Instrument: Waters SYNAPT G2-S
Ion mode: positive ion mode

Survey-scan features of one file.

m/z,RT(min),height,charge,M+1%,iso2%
196.133,2.66,1.2e3,-,-,-
532.978,2.66,1.0e3,-,-,-
387.160,2.66,9.9e2,-,-,-
193.134,2.66,6.4e2,-,-,-
329.159,2.66,5.5e2,-,-,-
229.123,2.66,4.9e2,-,-,-
203.118,2.66,4.7e2,-,-,-
130.086,2.66,3.8e2,-,-,-
439.292,2.66,3.7e2,-,-,-
242.139,2.68,6.7e3,1,16,-
226.144,2.68,6.7e3,1,15,-
264.121,2.68,4.1e3,1,19,-
167.107,2.68,1.7e3,-,-,-
133.101,2.68,1.6e3,-,-,-
175.148,2.68,1.5e3,-,-,-
186.112,2.68,5.3e2,-,-,-
201.128,2.68,4.1e2,-,-,-
445.076,2.69,6.1e3,-,-,-
173.133,2.69,2.4e3,-,-,-
153.092,2.69,1.7e3,-,-,-
273.167,2.69,1.2e3,-,-,-
219.138,2.69,8.7e2,-,-,-
237.149,2.69,7.2e2,-,-,-
295.153,2.69,7.0e2,-,-,-
229.141,2.69,6.8e2,-,-,-
328.213,2.69,5.1e2,-,-,-
286.164,2.69,4.9e2,-,-,-
268.154,2.69,4.7e2,-,-,-
287.147,2.72,2.3e3,-,-,-
181.086,2.72,8.5e2,-,-,-
275.128,2.72,4.4e2,-,-,-
210.112,2.72,3.9e2,-,-,-
157.100,2.72,3.6e2,-,-,-
269.137,2.74,2.7e3,-,-,-
234.149,2.74,1.3e3,-,-,-
274.108,2.74,7.4e2,-,-,-
316.213,2.74,6.9e2,-,-,-
179.118,2.74,6.7e2,-,-,-
383.131,2.74,3.9e2,-,-,-
177.949,2.74,3.6e2,-,-,-
